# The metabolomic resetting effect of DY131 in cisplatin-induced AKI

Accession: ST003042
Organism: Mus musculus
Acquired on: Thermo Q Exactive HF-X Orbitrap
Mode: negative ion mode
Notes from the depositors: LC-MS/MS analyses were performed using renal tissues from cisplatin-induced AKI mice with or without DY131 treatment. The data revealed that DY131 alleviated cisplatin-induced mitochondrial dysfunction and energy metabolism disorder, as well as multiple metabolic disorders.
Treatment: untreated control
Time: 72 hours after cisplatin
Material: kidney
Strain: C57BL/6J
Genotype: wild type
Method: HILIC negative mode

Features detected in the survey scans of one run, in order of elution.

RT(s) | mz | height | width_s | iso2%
490 | 467.151 | 1.3e4 | 6 | -
491 | 306.962 | 1.4e5 | 6 | -
491 | 196.894 | 8.6e4 | 7 | -
492 | 292.994 | 8.1e4 | 6 | -
492 | 402.995 | 6.4e4 | 5 | -
492 | 236.956 | 6.2e4 | 6 | -
492 | 212.980 | 3.9e4 | 4 | -
492 | 324.973 | 3.1e4 | 9 | -
492 | 192.022 | 1.8e4 | 7 | -
493 | 218.946 | 2.2e5 | 6 | -
493 | 441.031 | 1.8e5 | 7 | -
493 | 423.022 | 9.2e4 | 5 | -
493 | 118.040 | 3.2e4 | 14 | -
493 | 293.978 | 2.7e4 | 9 | -
494 | 368.059 | 1.1e5 | 7 | -
494 | 797.112 | 4.3e4 | 5 | -
494 | 258.001 | 4.3e4 | 4 | -
494 | 108.044 | 1.4e4 | 11 | -
495 | 398.052 | 1.3e5 | 5 | -
495 | 245.006 | 8.9e4 | 6 | -
495 | 203.103 | 6.6e4 | 6 | -
495 | 640.139 | 4.9e4 | 4 | -
495 | 427.539 | 4.8e4 | 3 | -
495 | 380.014 | 3.4e4 | 5 | -
495 | 398.555 | 3.0e4 | 5 | -
496 | 396.993 | 4.7e4 | 5 | -
496 | 194.021 | 2.4e4 | 20 | -
496 | 382.550 | 1.9e4 | 5 | -
496 | 390.056 | 1.7e4 | 5 | -
496 | 269.212 | 1.6e4 | 13 | -
497 | 122.984 | 8.6e4 | 7 | -
498 | 280.035 | 1.5e5 | 8 | -
498 | 317.182 | 7.3e4 | 7 | -
499 | 361.018 | 4.2e4 | 5 | -
499 | 104.034 | 1.6e4 | 6 | -
500 | 259.022 | 2.5e5 | 5 | -
500 | 164.071 | 2.1e4 | 12 | -
501 | 402.994 | 7.3e4 | 4 | -
502 | 217.943 | 1.0e5 | 4 | -
502 | 253.217 | 2.0e4 | 12 | -
502 | 199.169 | 1.7e4 | 9 | -
502 | 153.029 | 1.5e4 | 11 | -
503 | 383.997 | 1.6e5 | 4 | -
503 | 406.542 | 1.4e5 | 4 | -
503 | 324.517 | 7.4e4 | 3 | -
503 | 250.144 | 2.3e4 | 37 | -
503 | 156.990 | 9.3e4 | 146 | -
503 | 157.122 | 5.3e4 | 16 | -
503 | 164.034 | 1.8e4 | 15 | -
503 | 160.039 | 1.6e4 | 8 | -
503 | 227.201 | 1.0e4 | 8 | -
504 | 370.967 | 9.3e4 | 5 | -
504 | 192.022 | 2.0e4 | 11 | -
504 | 314.028 | 1.8e4 | 6 | -
505 | 302.146 | 3.0e4 | 4 | -
506 | 264.952 | 4.6e4 | 5 | -
506 | 622.046 | 3.0e4 | 4 | -
507 | 259.022 | 2.1e5 | 4 | -
507 | 547.999 | 1.6e5 | 4 | -
507 | 273.496 | 9.7e4 | 3 | -
507 | 576.025 | 7.5e4 | 4 | -
507 | 594.039 | 5.7e4 | 4 | -
507 | 505.988 | 4.8e4 | 6 | -
507 | 442.052 | 4.8e4 | 8 | -
507 | 458.011 | 1.9e4 | 8 | -
508 | 408.957 | 6.0e4 | 4 | -
508 | 226.995 | 5.1e4 | 7 | -
508 | 158.924 | 2.5e4 | 7 | -
509 | 312.918 | 5.9e4 | 5 | -
509 | 299.065 | 1.9e4 | 5 | -
509 | 362.050 | 1.3e4 | 7 | -
510 | 301.965 | 3.5e4 | 4 | -
510 | 226.011 | 1.5e4 | 13 | -
510 | 208.001 | 1.5e4 | 14 | -
510 | 268.971 | 1.5e4 | 8 | -
511 | 353.002 | 1.8e5 | 5 | -
511 | 258.985 | 1.3e5 | 4 | -
512 | 377.014 | 1.5e5 | 4 | -
512 | 742.068 | 4.8e4 | 3 | -
512 | 339.036 | 4.3e4 | 6 | -
512 | 245.086 | 2.6e4 | 7 | -
512 | 202.025 | 1.7e4 | 30 | -
512 | 295.227 | 1.3e4 | 11 | -
513 | 85.003 | 5.7e4 | 49 | -
513 | 263.041 | 5.7e4 | 9 | -
513 | 578.009 | 1.8e4 | 4 | -
513 | 182.996 | 1.7e4 | 18 | -
514 | 462.066 | 8.1e4 | 4 | -
514 | 230.529 | 7.2e4 | 4 | -
514 | 361.018 | 2.6e4 | 13 | -
515 | 389.073 | 2.3e4 | 5 | -
516 | 455.996 | 2.9e4 | 8 | -
516 | 212.980 | 2.0e4 | 21 | -
516 | 214.941 | 1.7e4 | 12 | -
516 | 410.083 | 1.7e4 | 6 | -
516 | 276.951 | 1.2e4 | 7 | -
517 | 392.072 | 1.1e5 | 5 | -
518 | 325.992 | 2.8e4 | 5 | -
518 | 218.006 | 2.4e4 | 84 | -
519 | 145.049 | 3.1e4 | 51 | -
519 | 306.856 | 2.5e4 | 72 | -
519 | 198.982 | 2.5e4 | 9 | -
519 | 123.055 | 2.1e4 | 13 | -
521 | 274.872 | 4.6e4 | 22 | -
521 | 173.081 | 3.0e4 | 44 | -
521 | 164.071 | 1.7e4 | 17 | -
522 | 269.942 | 2.0e4 | 29 | -
523 | 254.913 | 1.3e5 | 38 | -
523 | 186.964 | 1.0e5 | 50 | -
523 | 319.994 | 1.8e4 | 26 | -
523 | 429.018 | 1.6e4 | 8 | -
523 | 352.849 | 1.4e4 | 16 | -
524 | 196.894 | 1.5e5 | 27 | -
524 | 210.972 | 6.2e4 | 47 | -
524 | 312.855 | 3.3e4 | 15 | -
524 | 197.894 | 2.1e4 | 30 | -
524 | 269.212 | 1.7e4 | 35 | -
524 | 186.113 | 1.6e4 | 12 | -
524 | 225.149 | 1.6e4 | 12 | -
525 | 236.902 | 5.5e4 | 36 | -
525 | 334.879 | 2.6e4 | 23 | -
525 | 356.861 | 1.7e4 | 36 | -
525 | 209.975 | 1.7e4 | 21 | -
526 | 389.072 | 1.6e4 | 4 | -
526 | 296.869 | 1.5e4 | 11 | -
526 | 339.199 | 8.7e3 | 5 | -
527 | 112.998 | 8.3e4 | 159 | -
527 | 274.989 | 1.3e4 | 10 | -
529 | 172.097 | 1.6e4 | 7 | -
530 | 289.949 | 3.3e4 | 50 | -
530 | 176.034 | 2.6e4 | 6 | -
530 | 164.034 | 2.0e4 | 31 | -
530 | 160.060 | 1.4e4 | 10 | -
531 | 330.996 | 5.5e4 | 51 | -
531 | 314.880 | 5.1e4 | 29 | -
531 | 182.996 | 2.0e4 | 30 | -
531 | 153.029 | 1.6e4 | 9 | -
532 | 79.956 | 1.4e4 | 6 | -
533 | 270.938 | 6.0e4 | 24 | -
533 | 366.926 | 4.4e4 | 54 | -
533 | 85.028 | 3.8e4 | 6 | -
533 | 209.030 | 2.5e4 | 37 | -
534 | 228.920 | 1.4e5 | 35 | -
534 | 287.953 | 7.6e4 | 71 | -
534 | 365.930 | 2.1e4 | 5 | -
534 | 308.854 | 1.2e4 | 5 | -
535 | 86.023 | 2.2e4 | 9 | -
535 | 336.887 | 2.1e4 | 42 | -
537 | 290.946 | 2.2e4 | 24 | -
539 | 195.050 | 2.5e4 | 9 | -
539 | 330.000 | 1.8e4 | 27 | -
540 | 176.034 | 2.2e4 | 5 | -
540 | 348.913 | 1.6e4 | 5 | -
540 | 115.039 | 1.3e5 | 171 | -
541 | 99.007 | 5.3e4 | 6 | -
541 | 85.003 | 4.7e4 | 11 | -
542 | 91.028 | 2.4e4 | 20 | -
542 | 128.900 | 1.9e4 | 9 | -
542 | 108.044 | 1.7e4 | 29 | -
543 | 276.895 | 2.2e4 | 43 | -
544 | 90.991 | 1.9e4 | 8 | -
544 | 348.902 | 1.5e4 | 8 | -
544 | 282.975 | 1.5e4 | 19 | -
544 | 169.086 | 1.2e4 | 12 | -
545 | 186.112 | 1.7e4 | 6 | -
546 | 372.970 | 1.3e4 | 7 | -
547 | 185.081 | 2.1e4 | 6 | -
548 | 153.029 | 1.9e4 | 27 | -
548 | 269.212 | 1.7e4 | 10 | -
551 | 98.955 | 4.7e4 | 19 | -
551 | 374.845 | 1.2e4 | 13 | -
552 | 203.022 | 1.9e4 | 40 | -
552 | 390.868 | 1.1e4 | 5 | -
553 | 308.855 | 1.5e4 | 15 | -
553 | 248.972 | 1.4e4 | 11 | -
554 | 103.039 | 2.1e5 | 188 | -
554 | 160.910 | 2.0e4 | 11 | -
554 | 311.856 | 1.4e4 | 28 | -
554 | 365.930 | 1.4e4 | 11 | -
555 | 114.018 | 6.0e4 | 153 | -
556 | 274.989 | 3.3e4 | 62 | -
556 | 236.902 | 2.9e4 | 8 | -
557 | 176.034 | 2.5e4 | 15 | -
557 | 253.923 | 2.5e4 | 67 | -
557 | 290.946 | 1.9e4 | 24 | -
557 | 205.034 | 1.8e4 | 69 | -
557 | 249.153 | 1.6e4 | 17 | -
558 | 270.925 | 3.1e4 | 54 | -
558 | 310.854 | 2.7e4 | 63 | -
558 | 300.967 | 1.1e4 | 7 | -
560 | 173.081 | 3.6e4 | 52 | -
560 | 372.971 | 1.9e4 | 42 | -
561 | 126.902 | 2.5e4 | 64 | -
561 | 258.949 | 1.9e4 | 29 | -
561 | 134.893 | 1.9e4 | 12 | -
561 | 202.025 | 1.8e4 | 39 | -
562 | 175.946 | 3.4e4 | 42 | -
562 | 186.112 | 1.5e4 | 11 | -
564 | 118.040 | 3.0e4 | 91 | -
564 | 195.050 | 2.3e4 | 60 | -
